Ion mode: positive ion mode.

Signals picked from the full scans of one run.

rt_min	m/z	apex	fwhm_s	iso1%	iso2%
15.21	549.509	2.6e1	5	-	-
15.21	532.478	2.4e1	5	-	-
15.21	621.609	2.2e1	8	-	-
15.22	145.957	5.1e1	7	-	-
15.22	524.514	4.5e1	11	-	-
15.22	117.962	2.7e1	6	-	-
15.22	595.580	2.5e1	4	-	-
15.22	641.129	2.4e1	4	-	-
15.22	110.017	2.3e1	30	-	-
15.22	647.428	2.2e1	7	-	-
15.22	256.912	2.1e1	12	-	-
15.22	656.595	2.0e1	4	-	-
15.23	115.965	6.4e1	27	-	-
15.24	991.543	3.2e1	11	-	-
15.24	603.400	2.7e1	6	-	-
15.24	539.523	2.1e1	7	-	-
15.24	619.588	2.1e1	4	-	-
15.25	524.507	4.4e1	10	-	-
15.25	512.520	3.6e1	4	-	-
15.25	969.547	2.0e1	18	-	-
15.26	824.546	4.7e1	7	-	-
15.26	534.502	4.4e1	9	-	-
15.26	566.553	4.3e1	4	-	-
15.26	624.626	4.3e1	5	-	-
15.26	548.514	4.1e1	8	-	-
15.26	302.979	3.7e1	7	-	-
15.26	646.633	3.5e1	3	-	-
15.26	551.526	3.5e1	7	-	-
15.26	660.645	2.4e1	5	-	-
15.26	593.573	2.0e1	8	-	-
15.26	124.963	2.0e1	9	-	-
15.26	529.243	5.5e1	15	-	-
15.26	101.506	4.1e1	33	-	-
15.26	632.606	4.0e1	12	-	-
15.26	579.557	3.1e1	17	-	-
15.26	114.016	2.9e1	4	-	-
15.26	450.371	2.6e1	7	-	-
15.26	138.979	2.4e1	6	-	-
15.26	565.552	2.3e1	4	-	-
15.26	658.621	2.3e1	6	-	-
15.27	508.482	4.1e1	8	-	-
15.27	974.548	3.6e1	6	-	-
15.27	582.586	3.2e1	6	-	-
15.27	526.532	3.2e1	6	-	-
15.27	652.651	2.9e1	6	-	-
15.27	799.522	2.9e1	7	-	-
15.27	660.633	2.8e1	6	-	-
15.27	577.546	2.4e1	5	-	-
15.28	471.325	6.0e1	12	28	-
15.28	560.510	3.8e1	3	55	-
15.28	658.614	2.7e1	7	-	-
15.29	393.194	2.7e1	4	-	-
15.29	572.508	2.0e1	6	-	-
15.30	973.532	4.9e1	6	-	-
15.30	562.129	3.9e1	4	-	-
15.30	542.211	3.0e1	5	-	-
15.30	968.566	2.8e1	6	75	-
15.30	357.296	2.8e1	5	-	-
15.30	597.609	2.5e1	7	-	-
15.30	591.565	2.4e1	4	-	-
15.30	649.641	2.2e1	4	-	-
15.31	615.248	8.0e1	3	-	-
15.31	529.247	6.8e1	20	-	-
15.31	550.532	5.4e1	13	-	-
15.31	594.595	4.7e1	8	-	-
15.31	583.203	4.2e1	3	-	-
15.31	568.576	4.0e1	7	-	-
15.31	265.252	3.3e1	4	-	-
15.31	100.956	2.9e1	18	-	-
15.31	498.495	2.9e1	19	-	-
15.31	379.278	2.3e1	5	-	-
15.31	605.575	2.2e1	7	-	-
15.31	592.254	6.3e1	4	-	-
15.31	566.562	5.9e1	3	-	-
15.31	467.271	4.4e1	6	-	-
15.31	526.526	4.4e1	4	-	-
15.31	424.316	4.1e1	4	-	-
15.31	634.613	3.8e1	7	-	-
15.31	449.265	3.5e1	5	-	-
15.31	539.534	3.5e1	4	-	-
15.31	481.306	3.0e1	4	-	-
15.31	479.298	2.9e1	5	-	-
15.31	638.657	2.5e1	3	-	-
15.31	569.188	2.5e1	4	-	-
15.31	559.372	2.1e1	7	-	-
15.32	463.299	6.4e1	4	-	-
15.32	145.953	5.1e1	6	-	-
15.32	562.531	5.0e1	17	-	-
15.32	648.627	4.5e1	9	-	-
15.32	512.504	3.4e1	8	-	-
15.32	114.014	3.2e1	10	-	-
15.32	496.486	3.1e1	11	-	-
15.32	482.464	3.0e1	11	-	-
15.32	609.609	2.4e1	9	-	-
15.32	603.564	2.2e1	9	-	-
15.32	518.462	2.1e1	5	-	-
15.32	558.495	2.1e1	12	-	-
15.33	599.409	6.9e1	4	-	-
15.33	270.274	3.7e1	4	-	-
15.33	182.959	3.5e1	2	-	-
15.33	664.668	3.4e1	8	-	-
15.33	453.783	3.1e1	8	-	-
15.33	450.379	2.7e1	10	-	-
15.33	872.508	2.6e1	5	-	-
15.33	537.513	2.5e1	7	-	-
15.33	531.271	2.2e1	4	-	-
15.33	617.578	2.1e1	5	-	-
15.34	617.422	8.1e1	3	-	-
15.34	633.409	5.9e1	4	-	-
15.34	828.515	4.1e1	3	-	-
15.34	616.408	2.9e1	3	-	-
15.34	619.598	2.4e1	6	-	-
15.34	523.506	2.1e1	6	-	-
15.35	427.297	6.6e1	9	-	-
15.35	165.990	5.1e1	33	-	-
15.35	510.495	4.3e1	16	40	-
15.35	608.606	4.2e1	5	-	-
15.35	596.605	3.4e1	5	-	-
15.35	618.416	3.1e1	4	-	-
15.35	593.587	2.9e1	9	-	-
15.35	635.611	2.1e1	5	-	-
15.36	588.547	4.2e1	12	-	-
15.36	494.461	4.1e1	15	-	-
15.36	633.610	3.0e1	9	-	-
15.36	546.499	2.9e1	9	-	-
15.36	715.196	2.8e1	4	-	-
15.36	642.583	2.5e1	10	-	-
15.36	927.242	2.2e1	10	-	-
15.37	182.964	5.9e1	6	-	-
15.37	634.624	5.3e1	12	-	-
15.37	574.536	4.1e1	4	-	-
15.37	515.353	3.6e1	7	-	-
15.37	650.640	3.5e1	4	-	-
15.37	582.579	4.8e1	4	-	-
15.37	610.610	3.2e1	4	-	-
15.37	637.635	2.7e1	12	-	-
15.37	532.486	2.6e1	5	-	-
15.37	484.475	2.4e1	2	-	-
15.37	569.583	2.2e1	6	-	-
15.38	594.582	5.5e1	3	-	-
15.38	522.491	5.1e1	26	-	-
15.38	580.575	4.9e1	22	-	-
15.38	591.257	4.8e1	7	-	-
15.38	534.504	4.2e1	5	-	-
15.38	467.278	3.4e1	3	-	-
15.38	567.565	3.4e1	13	-	-
15.38	302.975	3.2e1	6	-	-
15.38	607.598	2.6e1	4	-	-
15.38	663.651	2.1e1	3	-	-
15.39	314.272	4.2e1	6	-	-
15.39	591.556	3.3e1	6	-	-
15.39	520.480	3.3e1	19	-	-
15.39	553.549	2.8e1	23	-	-
15.39	589.232	2.3e1	3	-	-
15.39	539.529	2.3e1	3	-	-
15.40	538.534	5.9e1	5	-	-
15.40	145.955	4.6e1	17	-	-
15.40	540.541	4.6e1	16	-	-
15.40	619.588	2.7e1	6	-	-
15.40	649.654	2.2e1	3	-	-
15.41	576.541	5.4e1	13	-	-
15.41	607.585	3.2e1	7	-	-
15.41	617.592	3.0e1	5	-	-
15.41	532.474	2.9e1	4	-	-
15.41	138.975	2.7e1	4	-	-
15.41	549.513	2.7e1	8	-	-
15.41	498.509	2.5e1	5	-	-
15.42	622.620	4.7e1	8	-	-
15.42	560.511	3.2e1	8	-	-
15.42	542.558	2.6e1	9	-	-
15.42	609.194	2.1e1	5	-	-
15.42	383.272	6.9e1	11	-	-
15.42	623.622	3.2e1	15	-	-
15.42	523.494	2.4e1	5	-	-
15.42	642.591	2.1e1	4	-	-
15.42	556.579	2.0e1	4	-	-
15.43	578.556	6.0e1	17	-	-
15.43	534.491	4.1e1	4	-	-
15.43	508.480	4.1e1	24	-	-
15.43	588.538	4.1e1	8	-	-
15.43	827.489	3.5e1	9	-	-
15.44	552.543	6.7e1	10	-	-
15.44	550.531	6.5e1	6	-	-
15.44	602.553	3.7e1	10	-	-
15.44	621.606	2.9e1	6	-	-
15.44	579.569	2.7e1	6	-	-
15.44	453.773	2.4e1	4	-	-
15.44	686.647	2.3e1	14	-	-
15.44	561.507	2.0e1	5	-	-
15.44	544.484	2.0e1	18	-	-
15.44	573.521	2.0e1	7	-	-
15.45	648.634	4.5e1	8	-	-
15.45	146.979	2.9e1	5	-	-
15.45	728.483	2.1e1	6	-	-
15.45	715.187	2.0e1	4	-	-
15.46	524.510	5.0e1	6	-	-
15.46	520.483	3.5e1	7	-	-
15.46	690.671	3.1e1	9	-	-
15.46	600.542	3.1e1	4	-	-
15.46	623.630	3.0e1	10	-	-
